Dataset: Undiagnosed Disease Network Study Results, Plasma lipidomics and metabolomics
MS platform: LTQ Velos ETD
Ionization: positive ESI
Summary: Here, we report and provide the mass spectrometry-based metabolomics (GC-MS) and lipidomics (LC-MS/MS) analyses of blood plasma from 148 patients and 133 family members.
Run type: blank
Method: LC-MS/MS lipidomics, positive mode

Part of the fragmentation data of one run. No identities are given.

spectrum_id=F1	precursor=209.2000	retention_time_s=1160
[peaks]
[100.053,14]
[110.972,4]
[116.104,4]
[121.119,5]
[123.101,6]
[124.102,4]
[125.083,4]
[135.040,3]
[139.092,30]
[140.024,6]
[148.953,57]
[150.949,15]
[163.167,20]
[167.125,55]
[168.029,5]
[173.107,5]
[177.053,10]
[182.206,56]
[190.984,100]
[192.116,13]

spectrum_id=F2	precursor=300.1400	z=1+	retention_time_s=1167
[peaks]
[95.007,7]
[112.978,4]
[114.106,17]
[123.006,9]
[127.032,5]
[153.077,4]
[154.148,10]
[156.173,5]
[160.011,8]
[168.090,6]
[170.068,9]
[171.123,5]
[180.910,6]
[198.150,5]
[200.067,8]
[207.257,4]
[209.191,6]
[211.036,10]
[212.109,12]
[214.891,7]
[222.157,5]
[230.158,4]
[240.126,22]
[241.006,69]
[243.050,5]
[249.167,5]
[254.074,12]
[255.064,4]
[257.165,12]
[264.058,5]
[265.287,16]
[266.098,7]
[268.140,26]
[281.239,4]
[282.204,67]
[283.162,100]

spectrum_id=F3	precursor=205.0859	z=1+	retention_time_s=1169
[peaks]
[94.996,3]
[103.963,7]
[107.085,5]
[121.046,12]
[125.061,2]
[133.121,13]
[135.104,10]
[141.984,3]
[145.070,30]
[147.123,23]
[148.956,100]
[161.109,5]
[163.124,28]
[164.038,87]
[171.113,4]
[175.118,5]
[177.184,17]
[187.064,36]
[188.006,6]

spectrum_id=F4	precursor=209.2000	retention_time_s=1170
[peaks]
[79.002,2]
[93.035,3]
[99.931,16]
[106.914,2]
[109.080,4]
[111.024,5]
[112.979,6]
[121.056,6]
[134.115,2]
[135.021,5]
[139.042,24]
[145.109,3]
[148.941,73]
[150.971,9]
[152.064,3]
[153.072,5]
[163.021,3]
[164.104,3]
[167.192,20]
[167.985,6]
[173.026,3]
[177.074,11]
[182.139,28]
[189.896,4]
[191.010,100]
[191.946,4]

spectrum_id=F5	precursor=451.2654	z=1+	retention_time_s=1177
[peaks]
[109.101,97]
[111.117,63]
[123.081,66]
[123.117,100]
[137.058,69]
[155.070,62]
[197.080,66]
[211.783,46]

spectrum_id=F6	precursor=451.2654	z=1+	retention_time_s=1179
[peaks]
[122.963,8]
[137.023,6]
[153.064,3]
[208.969,7]
[223.177,6]
[239.172,4]
[279.246,6]
[283.279,4]
[295.130,4]
[307.285,4]
[321.333,8]
[325.292,3]
[345.245,5]
[349.212,4]
[351.329,3]
[363.116,4]
[364.251,4]
[366.073,5]
[367.343,4]
[377.312,8]
[387.279,5]
[390.292,5]
[391.254,22]
[392.249,6]
[393.257,15]
[405.171,5]
[406.471,5]
[409.499,10]
[410.279,8]
[415.406,10]
[419.233,11]
[428.127,4]
[432.495,11]
[433.336,100]
[434.266,26]
[442.352,7]

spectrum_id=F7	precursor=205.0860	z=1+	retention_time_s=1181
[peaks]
[63.026,3]
[104.076,7]
[107.035,3]
[109.019,12]
[111.086,4]
[123.011,8]
[132.995,4]
[145.037,56]
[149.043,100]
[158.985,5]
[161.113,21]
[162.098,6]
[163.124,21]
[163.976,56]
[177.027,27]
[186.992,33]

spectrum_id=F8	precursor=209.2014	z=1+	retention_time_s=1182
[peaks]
[123.004,3]
[139.073,14]
[149.021,45]
[149.953,3]
[151.097,11]
[152.135,4]
[153.125,8]
[163.134,7]
[167.010,26]
[168.030,4]
[173.152,2]
[177.209,9]
[182.202,28]
[191.036,100]

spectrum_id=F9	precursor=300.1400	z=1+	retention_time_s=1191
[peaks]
[83.070,6]
[84.036,3]
[95.100,8]
[99.106,3]
[114.064,3]
[123.020,3]
[127.014,3]
[150.042,5]
[151.126,5]
[154.159,3]
[155.165,4]
[158.080,3]
[165.049,3]
[168.155,6]
[182.221,4]
[184.202,4]
[188.076,3]
[198.057,5]
[212.188,5]
[215.134,4]
[221.217,4]
[222.207,4]
[227.089,3]
[235.189,3]
[240.280,19]
[240.992,11]
[243.172,3]
[254.197,13]
[255.266,3]
[264.255,11]
[265.119,6]
[266.239,7]
[268.221,15]
[272.231,10]
[282.219,100]
[283.130,81]

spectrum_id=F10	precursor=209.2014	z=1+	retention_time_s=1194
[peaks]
[83.041,2]
[93.106,2]
[99.006,5]
[100.122,15]
[113.013,5]
[124.078,4]
[125.902,2]
[126.949,2]
[137.012,8]
[139.093,25]
[140.971,3]
[148.939,65]
[153.039,7]
[163.036,10]
[165.148,3]
[166.207,4]
[166.977,30]
[167.867,11]
[173.017,3]
[176.998,5]
[180.984,5]
[182.114,38]
[191.022,100]
[191.820,3]

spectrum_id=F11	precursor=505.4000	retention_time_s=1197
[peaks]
[123.048,9]
[136.951,8]
[195.115,5]
[197.003,7]
[208.982,16]
[211.122,7]
[254.993,6]
[269.111,8]
[271.009,7]
[279.179,6]
[283.037,19]
[285.062,20]
[297.094,12]
[299.127,5]
[337.139,5]
[345.171,7]
[357.090,21]
[361.316,5]
[371.052,5]
[389.384,6]
[417.177,23]
[421.033,5]
[431.135,40]
[442.077,5]
[445.189,20]
[446.245,6]
[447.101,18]
[448.395,5]
[459.408,8]
[469.335,9]
[471.202,10]
[473.126,13]
[487.312,100]
[488.259,14]
[496.706,75]
[497.328,22]

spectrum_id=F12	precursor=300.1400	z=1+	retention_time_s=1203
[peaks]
[73.989,3]
[96.927,3]
[98.062,6]
[111.051,11]
[113.097,4]
[123.083,5]
[126.981,10]
[156.184,7]
[168.217,4]
[171.091,4]
[181.156,5]
[186.235,5]
[188.012,4]
[190.079,5]
[199.068,5]
[200.122,3]
[207.808,9]
[213.108,9]
[215.185,5]
[226.136,11]
[227.084,3]
[237.125,5]
[239.104,8]
[240.218,22]
[241.052,27]
[242.041,4]
[246.109,3]
[258.061,17]
[259.056,9]
[263.162,4]
[264.098,5]
[265.230,6]
[268.166,14]
[281.139,11]
[282.144,100]
[283.160,64]
